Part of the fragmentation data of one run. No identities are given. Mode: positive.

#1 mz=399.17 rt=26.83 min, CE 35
mz  Rel. Int.
131.09  167
161.15  41
163.07  632
164.24  34
201.12  105
205.14  40
219.07  95
237.07  999
238.05  43

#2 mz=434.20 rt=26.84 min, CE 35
mz  Rel. Int.
163.10  28
237.05  251
255.05  509
398.37  184
399.05  999
416.06  48
416.66  148

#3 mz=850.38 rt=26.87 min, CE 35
mz  Rel. Int.
255.16  109
399.09  266
433.14  134
433.88  999
641.37  120
829.16  94
830.25  175
831.11  204
832.04  93
832.77  87

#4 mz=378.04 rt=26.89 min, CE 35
mz  Rel. Int.
308.01  47
309.24  231
310.01  999
311.04  129

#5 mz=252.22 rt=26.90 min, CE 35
mz  Rel. Int.
173.11  23
174.01  23
175.13  34
195.00  24
207.10  999
208.22  98
211.02  48
234.92  29

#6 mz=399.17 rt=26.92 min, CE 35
mz  Rel. Int.
131.03  200
148.07  28
161.02  51
163.06  676
164.16  31
201.11  110
205.03  38
219.07  112
237.00  999
238.07  47

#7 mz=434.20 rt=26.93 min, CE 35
mz  Rel. Int.
237.15  184
255.03  259
398.88  999
416.54  76

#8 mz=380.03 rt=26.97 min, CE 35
mz  Rel. Int.
310.11  221
310.97  380
311.92  999
312.92  122

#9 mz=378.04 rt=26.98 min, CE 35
mz  Rel. Int.
308.04  47
309.21  232
310.00  999
311.10  135

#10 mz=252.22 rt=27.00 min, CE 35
mz  Rel. Int.
175.00  31
207.06  999
208.18  85
211.03  81
212.10  21
230.76  33

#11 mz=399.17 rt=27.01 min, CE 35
mz  Rel. Int.
131.15  185
161.14  42
163.05  686
164.24  33
201.12  110
205.11  39
219.21  97
237.00  999
238.19  46

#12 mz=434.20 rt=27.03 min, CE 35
mz  Rel. Int.
237.09  182
255.05  221
398.88  999
416.27  25

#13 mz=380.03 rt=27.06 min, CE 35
mz  Rel. Int.
309.95  290
310.94  423
311.91  999
312.94  136

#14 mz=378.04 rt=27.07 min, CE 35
mz  Rel. Int.
308.07  69
309.27  247
309.98  999
310.96  150

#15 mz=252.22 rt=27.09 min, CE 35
mz  Rel. Int.
173.17  21
175.07  47
207.13  999
208.17  82
211.00  127
234.81  24

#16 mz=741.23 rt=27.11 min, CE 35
mz  Rel. Int.
271.10  835
272.05  83
416.96  999
417.94  73
578.98  898
580.01  87

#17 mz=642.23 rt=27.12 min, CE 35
mz  Rel. Int.
193.19  227
279.17  160
282.10  340
300.00  851
311.11  999
312.09  146
323.20  415
340.97  782
342.03  122
479.80  151

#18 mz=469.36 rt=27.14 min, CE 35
mz  Rel. Int.
271.15  536
308.16  415
378.08  583
425.12  999
427.08  447
433.96  478
450.18  557
451.15  680
452.07  962
453.05  486

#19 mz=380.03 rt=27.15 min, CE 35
mz  Rel. Int.
309.96  162
310.92  391
311.93  999
312.93  138

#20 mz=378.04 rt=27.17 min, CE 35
mz  Rel. Int.
308.11  68
309.18  206
309.93  999
310.91  132

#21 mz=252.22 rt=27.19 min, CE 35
mz  Rel. Int.
172.93  26
175.07  27
207.10  999
208.16  78
211.11  97
231.01  23

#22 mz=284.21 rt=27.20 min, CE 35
mz  Rel. Int.
133.03  46
177.05  22
239.09  999
240.07  86

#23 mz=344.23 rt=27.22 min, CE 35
mz  Rel. Int.
147.09  275
148.18  34
165.03  445
166.15  35
180.11  48
181.98  51
308.95  57
327.16  999
328.18  93

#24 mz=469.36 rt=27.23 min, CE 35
mz  Rel. Int.
235.18  939
271.17  885
305.04  486
306.12  983
346.99  414
378.21  349
425.12  999
449.97  568
450.94  592
452.07  599

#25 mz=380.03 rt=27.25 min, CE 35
mz  Rel. Int.
309.97  145
311.03  433
311.98  999
313.01  107

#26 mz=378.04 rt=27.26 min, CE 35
mz  Rel. Int.
307.99  60
309.14  216
309.92  999
310.88  127

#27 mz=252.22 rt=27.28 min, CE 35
mz  Rel. Int.
175.15  37
207.02  999
208.19  101
211.02  100
235.09  23

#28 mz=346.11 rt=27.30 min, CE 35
mz  Rel. Int.
147.04  316
148.07  400
165.09  443
166.08  788
264.21  231
284.17  425
309.92  195
327.54  150
328.16  999
329.08  156

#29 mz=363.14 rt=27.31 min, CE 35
mz  Rel. Int.
346.12  999
347.08  122

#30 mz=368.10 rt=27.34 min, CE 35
mz  Rel. Int.
271.15  58
282.14  164
283.19  25
306.12  45
324.12  999
325.13  146
335.11  22

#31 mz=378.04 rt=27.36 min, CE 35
mz  Rel. Int.
308.11  54
309.25  227
309.98  999
311.05  115

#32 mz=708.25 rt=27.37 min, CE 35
mz  Rel. Int.
346.22  86
363.03  513
380.93  999
381.93  181
383.18  61
542.94  192
544.97  217
609.41  86
688.20  98
689.22  73

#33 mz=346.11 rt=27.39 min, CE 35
mz  Rel. Int.
140.12  147
148.16  44
165.04  142
166.07  107
224.21  64
248.18  50
284.19  495
302.23  256
328.10  999
329.14  204

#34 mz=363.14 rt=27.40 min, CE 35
mz  Rel. Int.
346.07  999
347.14  126

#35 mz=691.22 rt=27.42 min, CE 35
mz  Rel. Int.
346.21  693
365.08  351
527.86  845
528.75  105
537.62  172
575.89  87
594.19  999
645.31  98
671.05  91
672.40  77

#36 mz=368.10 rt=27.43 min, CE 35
mz  Rel. Int.
227.13  31
271.04  55
282.10  144
283.23  20
306.14  42
324.11  999
325.09  135
335.13  20

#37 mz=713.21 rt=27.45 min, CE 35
mz  Rel. Int.
324.06  54
368.09  999
537.85  44
538.65  87
539.52  24

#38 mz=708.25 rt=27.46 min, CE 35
mz  Rel. Int.
346.21  169
363.04  999
531.31  33
690.15  23

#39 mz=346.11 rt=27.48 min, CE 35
mz  Rel. Int.
140.15  57
224.37  40
248.06  115
260.04  42
266.16  39
284.10  573
285.18  114
302.10  115
328.17  999
329.16  137

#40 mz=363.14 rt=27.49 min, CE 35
mz  Rel. Int.
346.09  999
347.18  123

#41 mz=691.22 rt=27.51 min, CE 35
mz  Rel. Int.
345.22  346
346.20  999
509.44  335
528.02  244
537.78  858
594.10  990
645.16  305
653.95  275
672.13  491
673.02  330

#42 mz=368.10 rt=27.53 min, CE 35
mz  Rel. Int.
271.00  53
282.12  140
306.05  42
324.08  999
325.09  157

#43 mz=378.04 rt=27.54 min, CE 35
mz  Rel. Int.
308.12  67
309.16  211
309.91  999
310.93  131

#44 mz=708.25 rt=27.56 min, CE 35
mz  Rel. Int.
346.11  203
363.01  999
531.13  91
535.26  76
545.11  51
546.20  46
609.17  95
688.03  72
689.29  86
690.21  89

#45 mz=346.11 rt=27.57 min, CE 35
mz  Rel. Int.
140.13  116
248.14  39
260.08  39
284.14  544
285.17  68
302.13  119
310.04  42
326.15  41
328.14  999
329.14  152

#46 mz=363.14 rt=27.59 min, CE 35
mz  Rel. Int.
244.10  62
346.08  999
347.20  125

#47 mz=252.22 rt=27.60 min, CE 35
mz  Rel. Int.
174.12  21
175.08  29
207.10  999
208.16  89
211.02  74
235.11  25

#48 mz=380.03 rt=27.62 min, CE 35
mz  Rel. Int.
202.02  30
309.96  179
310.98  438
311.97  999
313.05  129
364.09  384

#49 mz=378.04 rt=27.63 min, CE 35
mz  Rel. Int.
308.04  55
309.23  243
309.99  999
311.01  121

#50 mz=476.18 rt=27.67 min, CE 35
mz  Rel. Int.
147.05  316
165.06  535
189.10  181
207.01  235
261.07  160
279.06  999
296.90  188
308.90  409
312.07  125
326.58  529

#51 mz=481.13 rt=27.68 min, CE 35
mz  Rel. Int.
299.16  23
317.06  999
318.22  125
349.17  61
438.31  28
439.21  130
440.00  758
441.07  148
457.33  114

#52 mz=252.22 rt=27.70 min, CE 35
mz  Rel. Int.
175.13  30
195.10  26
207.06  999
208.19  107
210.97  65
235.23  27

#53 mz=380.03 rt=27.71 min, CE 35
mz  Rel. Int.
309.93  241
310.97  428
311.96  999
313.00  120
364.00  171

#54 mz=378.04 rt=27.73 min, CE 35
mz  Rel. Int.
308.04  57
309.25  240
309.98  999
310.95  122

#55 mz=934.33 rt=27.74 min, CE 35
mz  Rel. Int.
279.12  55
308.97  28
326.65  65
458.52  23
475.95  999

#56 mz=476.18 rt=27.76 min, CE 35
mz  Rel. Int.
147.08  330
165.10  523
189.22  240
207.12  281
279.04  999
296.90  217
308.87  420
312.04  153
326.63  559
344.02  134

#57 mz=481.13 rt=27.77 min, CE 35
mz  Rel. Int.
185.13  27
317.12  999
318.22  104
349.18  64
439.22  52
440.01  299
440.95  47
456.70  22
457.63  30

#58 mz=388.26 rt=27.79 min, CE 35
mz  Rel. Int.
371.17  999
372.14  160

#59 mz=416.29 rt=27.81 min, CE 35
mz  Rel. Int.
177.07  34
371.15  999
372.23  162

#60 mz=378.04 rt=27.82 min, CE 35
mz  Rel. Int.
307.98  60
309.21  277
309.99  999
310.98  117

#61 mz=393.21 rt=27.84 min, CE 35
mz  Rel. Int.
149.01  305
173.27  239
261.37  397
280.18  277
305.16  478
312.23  360
349.36  999
375.26  461
384.27  272
393.27  885

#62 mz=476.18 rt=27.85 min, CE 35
mz  Rel. Int.
147.05  304
165.09  532
189.06  163
207.02  250
261.09  159
279.04  999
294.91  143
296.94  168
308.87  344
326.76  542

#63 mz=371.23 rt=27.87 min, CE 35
mz  Rel. Int.
133.07  999
134.14  59
177.05  663
221.00  283
265.14  175
283.17  313
309.02  88
327.17  753
335.16  318
352.88  273

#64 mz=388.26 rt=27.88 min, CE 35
mz  Rel. Int.
371.16  999
372.12  140

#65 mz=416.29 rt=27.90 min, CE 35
mz  Rel. Int.
177.19  28
371.14  999
372.12  159

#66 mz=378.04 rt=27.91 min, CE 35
mz  Rel. Int.
308.01  67
309.23  235
309.98  999
310.93  126

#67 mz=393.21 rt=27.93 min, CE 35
mz  Rel. Int.
149.14  152
150.02  108
243.34  131
280.06  90
309.59  94
317.68  92
349.27  999
373.02  97
375.12  344
393.36  811

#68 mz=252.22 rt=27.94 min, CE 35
mz  Rel. Int.
175.10  40
195.03  21
207.10  999
208.13  101
211.03  157
211.99  25
229.03  32
235.06  22

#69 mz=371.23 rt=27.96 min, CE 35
mz  Rel. Int.
133.04  764
177.02  733
221.05  288
239.04  92
265.00  227
283.16  376
326.13  102
327.31  999
335.09  65
352.90  139

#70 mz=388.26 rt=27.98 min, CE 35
mz  Rel. Int.
371.19  999
372.13  133

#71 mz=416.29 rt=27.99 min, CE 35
mz  Rel. Int.
177.13  21
371.18  999
372.18  158

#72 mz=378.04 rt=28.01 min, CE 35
mz  Rel. Int.
308.00  48
309.14  224
309.94  999
310.91  137

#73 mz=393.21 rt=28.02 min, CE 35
mz  Rel. Int.
149.04  650
261.12  449
347.16  275
348.07  342
349.32  765
371.82  369
374.14  243
375.17  519
384.37  999
393.45  707

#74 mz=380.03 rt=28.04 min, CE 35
mz  Rel. Int.
309.95  169
310.95  399
311.92  999
312.96  144

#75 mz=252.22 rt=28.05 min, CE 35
mz  Rel. Int.
173.06  25
175.11  54
207.06  999
208.14  95
211.08  134
235.97  21

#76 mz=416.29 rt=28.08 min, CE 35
mz  Rel. Int.
177.16  24
371.20  999
372.30  165

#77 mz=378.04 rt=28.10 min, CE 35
mz  Rel. Int.
308.00  54
309.26  248
309.99  999
311.02  159

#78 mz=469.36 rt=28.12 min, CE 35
mz  Rel. Int.
235.18  303
288.97  767
329.06  494
338.19  346
346.96  633
411.16  334
425.23  999
450.21  884
451.03  393
451.97  503

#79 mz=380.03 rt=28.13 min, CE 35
mz  Rel. Int.
310.00  139
310.99  433
311.96  999
313.08  113

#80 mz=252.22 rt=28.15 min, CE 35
mz  Rel. Int.
174.99  37
207.03  999
208.02  110
211.02  110
235.02  22
235.92  26

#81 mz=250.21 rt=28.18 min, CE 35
mz  Rel. Int.
101.02  80
114.95  314
116.08  27
117.00  113
173.06  999
174.02  109
175.01  87
230.94  48

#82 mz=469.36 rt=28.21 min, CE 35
mz  Rel. Int.
209.16  79
397.36  96
423.08  124
424.02  119
425.11  170
432.13  203
433.18  92
450.17  999
451.08  181
452.12  214

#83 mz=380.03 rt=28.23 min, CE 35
mz  Rel. Int.
309.93  143
310.95  413
311.90  999
312.96  144

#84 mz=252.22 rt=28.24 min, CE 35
mz  Rel. Int.
175.22  47
207.05  999
208.06  95
210.98  135
212.01  22
235.12  31

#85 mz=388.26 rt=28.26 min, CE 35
mz  Rel. Int.
371.19  999
372.21  157

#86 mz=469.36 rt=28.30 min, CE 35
mz  Rel. Int.
235.26  72
397.57  199
422.08  56
424.19  87
425.20  57
432.15  193
433.12  61
450.15  999
451.16  245
452.17  100

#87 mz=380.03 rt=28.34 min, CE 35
mz  Rel. Int.
309.90  241
310.97  445
311.96  999
312.98  117

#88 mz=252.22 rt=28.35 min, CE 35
mz  Rel. Int.
175.06  43
195.09  20
207.07  999
208.07  97
211.08  119
228.82  24

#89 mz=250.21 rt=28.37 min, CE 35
mz  Rel. Int.
101.13  43
115.02  308
116.08  23
117.16  126
173.04  999
174.06  93
175.02  81
231.03  39

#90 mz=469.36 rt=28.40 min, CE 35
mz  Rel. Int.
297.04  91
397.45  158
411.20  109
425.00  160
426.88  137
432.15  260
449.27  112
450.23  999
451.17  209
452.14  331

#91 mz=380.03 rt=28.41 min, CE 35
mz  Rel. Int.
310.00  151
311.00  442
311.98  999
312.99  140

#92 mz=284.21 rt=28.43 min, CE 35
mz  Rel. Int.
133.16  42
177.17  30
239.14  999
240.19  87

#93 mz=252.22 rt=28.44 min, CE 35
mz  Rel. Int.
175.20  52
195.12  22
207.08  999
208.09  97
211.12  91
229.06  23
235.06  25

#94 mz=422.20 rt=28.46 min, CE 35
mz  Rel. Int.
176.01  40
273.19  32
274.19  57
275.43  52
276.04  181
277.11  32
293.11  999
294.09  124
333.23  24
404.31  31

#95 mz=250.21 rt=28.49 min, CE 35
mz  Rel. Int.
101.04  53
114.96  312
116.19  26
117.04  127
133.06  20
173.03  999
174.04  101
174.96  82
230.89  53

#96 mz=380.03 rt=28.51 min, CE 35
mz  Rel. Int.
260.11  670
260.73  145
309.97  198
311.03  393
311.97  999
313.07  121

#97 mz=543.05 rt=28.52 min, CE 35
mz  Rel. Int.
303.19  45
419.09  65
420.18  21
422.14  39
452.95  26
480.87  999
481.91  193
506.95  21
524.91  48

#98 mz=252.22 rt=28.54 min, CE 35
mz  Rel. Int.
174.08  23
174.97  59
207.06  999
208.18  86
228.99  61
229.80  79

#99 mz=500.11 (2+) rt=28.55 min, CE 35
mz  Rel. Int.
380.08  999

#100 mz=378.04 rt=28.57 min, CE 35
mz  Rel. Int.
308.00  52
309.23  262
309.98  999
311.00  123

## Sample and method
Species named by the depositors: Lotus japonicus
MS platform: LTQ-FT (Thermo Fisher Scientific)
Sample: ecotype: MG-20; tissue: stem; organism: Lotus japonicus
Dataset: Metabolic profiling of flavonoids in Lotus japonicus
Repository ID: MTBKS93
